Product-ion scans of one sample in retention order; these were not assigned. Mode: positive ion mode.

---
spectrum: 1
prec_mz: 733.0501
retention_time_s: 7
MZ: [112.9915,115.0355,131.0007,149.0119,377.0156,386.0232,602.0205,622.0279,623.0258,644.0080]
y: [9,10,41,47,28,8,8,100,9,39]

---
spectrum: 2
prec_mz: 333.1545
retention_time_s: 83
MZ: [96.0676,105.0348,109.0756,136.0754,149.0601,150.0634,153.0669,170.0902,180.1138,247.1561,291.1453]
y: [3,27,5,4,100,9,5,9,5,5,13]

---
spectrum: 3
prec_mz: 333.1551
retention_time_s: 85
MZ: [94.0659,105.0342,106.0374,109.0748,122.0593,126.1010,129.1022,136.0775,149.0596,150.0614,247.1562,261.1694,291.1442,333.1557]
y: [4,27,4,5,6,4,4,9,100,9,6,4,11,8]

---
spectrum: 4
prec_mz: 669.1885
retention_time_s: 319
MZ: [86.1004,115.0853,120.0774,129.1016,136.0760,173.1289,183.1481,201.1266,211.1429,226.1226,272.1540,296.2007,297.1923,325.1907,326.1842,369.2029,383.1947,456.2240,457.2346,540.0001,622.0291,623.0298,640.3392,641.3500]
y: [5,5,5,19,4,8,8,7,6,12,7,4,4,10,4,4,4,7,5,5,100,19,12,6]

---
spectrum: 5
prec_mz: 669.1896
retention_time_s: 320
MZ: [70.0668,86.0964,104.0530,120.0688,120.0788,129.1009,157.1342,169.0933,173.1307,183.1104,183.1490,187.1034,198.1257,201.1236,203.1193,211.1411,226.1195,272.1585,325.1918,369.2062,369.7065,393.2498,411.2639,456.2238,457.2336,539.9947,569.3158,622.0278,623.0345,624.0293,640.3542,641.3457]
y: [6,15,3,5,6,17,5,3,7,3,11,3,3,8,3,8,20,5,11,4,4,5,3,12,3,3,8,100,9,4,12,4]

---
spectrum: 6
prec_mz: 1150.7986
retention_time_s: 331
MZ: [86.0945,120.0816,129.1020,216.0982,221.1269,243.1432,259.1081,260.1099,277.1178,278.1216,313.1478,332.1603,341.1454,342.1487,350.1717,356.2281,360.1549,378.1652,379.1643,526.3365,633.8465,640.3757,641.3726,642.3496,683.2987,1145.1047,1145.6232,1146.1172,1146.6141,1146.7926,1146.9946,1147.1998,1147.3914,1147.5999,1147.7950,1150.7993]
y: [10,66,31,10,16,25,100,17,59,15,9,28,47,13,34,13,20,79,10,9,13,9,10,15,14,11,12,10,12,10,29,20,28,27,23,30]

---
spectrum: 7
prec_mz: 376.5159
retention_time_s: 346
MZ: [197.0074,314.0769,317.0669,327.0502,328.0549,329.0542,330.0395,341.0677,342.0699,345.0599,346.0663,347.0682,360.0827]
y: [4,7,5,36,6,3,6,3,7,100,16,9,16]

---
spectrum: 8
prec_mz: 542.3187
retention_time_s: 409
MZ: [86.0968,104.1071,124.9996,184.0731,185.0762,258.1096,483.2478,526.3285]
y: [3,21,6,100,5,3,5,6]

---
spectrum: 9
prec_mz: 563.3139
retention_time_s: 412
MZ: [86.0972,104.1079,124.9995,146.9817,184.0724,361.2762,507.2490,508.2540,509.2579,550.3209,563.3196]
y: [7,39,10,18,100,5,92,11,6,7,6]

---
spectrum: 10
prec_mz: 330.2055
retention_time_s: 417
MZ: [72.0819,98.0600,105.0339,131.0007,134.9996,135.0436,136.0482,136.9317,149.0605,154.9420,208.1694,228.9757,330.2075]
y: [6,6,12,6,5,100,15,9,52,14,8,5,16]

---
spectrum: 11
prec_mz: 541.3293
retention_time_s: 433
MZ: [86.0975,104.1062,105.1116,146.9812,184.0736,339.2172,339.2889,340.2940,441.2380,475.2151,485.2641,486.2663,487.2652,504.2660,504.3422,511.7898,539.3204,541.3289]
y: [3,39,2,17,11,2,25,4,5,5,100,19,2,3,7,3,11,6]

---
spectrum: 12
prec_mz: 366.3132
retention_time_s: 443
MZ: [95.0865,114.0654,253.2497,263.2507,306.2896,324.3245,334.2850,335.2873,336.2930,366.3095]
y: [3,4,3,12,4,7,100,19,3,24]

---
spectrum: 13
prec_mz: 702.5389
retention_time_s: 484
MZ: [89.0605,133.0867,177.1116,178.1149,184.0739,185.0775,221.1382,327.2000,503.3095,504.3101,702.5325]
y: [11,23,12,2,100,5,5,2,16,4,9]

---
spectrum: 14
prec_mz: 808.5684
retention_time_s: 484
MZ: [184.0730,185.0758,623.5055,624.5083,650.4363,651.4428,790.5610,805.5587,808.5685]
y: [100,7,15,8,3,2,3,2,11]

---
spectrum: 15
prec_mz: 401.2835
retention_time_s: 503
MZ: [93.0710,101.0399,112.0377,116.0172,116.0544,130.0488,144.0118,162.0204,184.0726,238.2551,240.2680,241.2708,252.2703,255.2121,264.2684,281.2318,298.2584,299.2661,300.2572,337.2027,384.2600,401.2845]
y: [3,3,4,13,13,6,4,6,3,4,40,10,10,4,7,8,100,20,5,3,5,22]

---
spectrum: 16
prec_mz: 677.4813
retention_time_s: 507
MZ: [124.9985,184.0729,185.0767,186.0805,677.4817]
y: [2,100,7,2,90]

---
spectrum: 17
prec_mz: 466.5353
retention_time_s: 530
MZ: [242.2836,466.5355]
y: [4,100]

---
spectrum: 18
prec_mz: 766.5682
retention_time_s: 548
MZ: [184.0734,185.0758,341.3040,623.5051,624.5053,625.5188,626.5259,627.5289,764.5585,766.5723]
y: [100,5,3,10,4,20,9,3,3,4]

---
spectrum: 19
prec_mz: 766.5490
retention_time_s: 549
MZ: [124.9984,184.0733,185.0768,341.3045,623.5030,624.5067,625.5176,626.5236,627.5266,764.5543]
y: [2,100,6,6,9,4,29,14,5,4]

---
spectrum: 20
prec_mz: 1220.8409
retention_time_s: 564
MZ: [146.9818,184.0731,185.0773,198.0903,645.4881,646.4897,769.4757,770.4846,771.4811,806.5689,807.5745,808.5743,828.5510,829.5527,830.5600]
y: [5,100,5,2,16,7,21,10,2,48,26,7,68,33,10]

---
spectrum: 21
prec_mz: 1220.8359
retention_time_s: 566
MZ: [86.0970,146.9819,184.0737,185.0760,623.5026,645.4869,646.4877,769.4779,770.4803,771.4715,806.5709,807.5725,808.5768,809.5729,828.5507,829.5551,830.5592,831.5677]
y: [2,4,100,7,2,14,5,25,9,2,52,24,9,2,69,35,9,2]

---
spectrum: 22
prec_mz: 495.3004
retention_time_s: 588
MZ: [184.0701,270.3152,318.7962,362.2018,495.2998]
y: [1,1,1,1,100]

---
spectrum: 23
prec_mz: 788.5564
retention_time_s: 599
MZ: [131.0856,146.9811,184.0730,185.0759,267.2676,341.3054,354.2792,385.2744,651.5341,652.5384,653.5417,729.4841,730.4855,788.5565]
y: [2,2,40,4,3,5,4,4,100,33,2,6,3,4]

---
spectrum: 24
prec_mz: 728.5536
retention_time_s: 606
MZ: [146.9823,184.0732,185.0766,337.2736,338.2763,339.2897,589.5206]
y: [2,100,4,17,4,8,2]

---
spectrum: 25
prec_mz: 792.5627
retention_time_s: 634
MZ: [125.0011,164.0086,184.0739,185.0762,195.0029,341.3032,354.2761,367.3217,407.3169,604.5347,627.5383,649.5222,650.5181,651.5340,652.5347,653.5522,654.5533,655.5634,731.5034,747.4896,790.5463]
y: [3,4,100,6,4,4,3,3,3,2,2,9,4,29,16,23,7,2,2,3,6]

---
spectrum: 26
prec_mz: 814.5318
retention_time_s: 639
MZ: [87.0455,184.0734,185.0761,186.0727,252.2670,264.2682,265.2729,282.2819,368.3956,571.4601,602.6251,614.6265,615.6302,627.5307,632.6331,633.6352,634.6389,653.5565,675.5336,677.5566,754.5325,755.5101,773.5112,794.6837,795.6929,811.5955,812.5088,812.5912,814.5339]
y: [2,100,12,2,5,42,9,6,3,2,2,3,3,3,13,5,2,3,3,3,3,2,3,8,4,4,4,4,39]

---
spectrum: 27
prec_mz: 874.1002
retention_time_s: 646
MZ: [99.0789,157.1034,184.0753,186.1268,305.9825,389.2516,447.2924,505.3299,563.3795,564.3851,575.4982,621.4187,679.4603,687.5326,737.5002,793.5518,794.0367,795.5443,796.5486,853.5800,872.5864,874.1016]
y: [2,3,8,2,4,5,3,3,3,2,4,2,3,2,3,2,2,2,2,2,7,100]

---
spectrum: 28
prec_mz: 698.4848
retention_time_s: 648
MZ: [184.0702,309.2435,311.2551,649.4203,698.4828]
y: [6,6,8,4,100]

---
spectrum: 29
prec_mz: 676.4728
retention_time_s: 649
MZ: [133.0863,184.0748,676.4700]
y: [5,13,100]

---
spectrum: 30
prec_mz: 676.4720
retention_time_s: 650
MZ: [184.0754,331.1902,365.1364,676.4736]
y: [20,5,8,100]

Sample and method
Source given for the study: food metagenome
Acquired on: maXis
Extract: ethanol-water
Material: food
Method: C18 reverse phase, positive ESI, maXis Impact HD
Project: GFOP - Food - Plate1-26;28
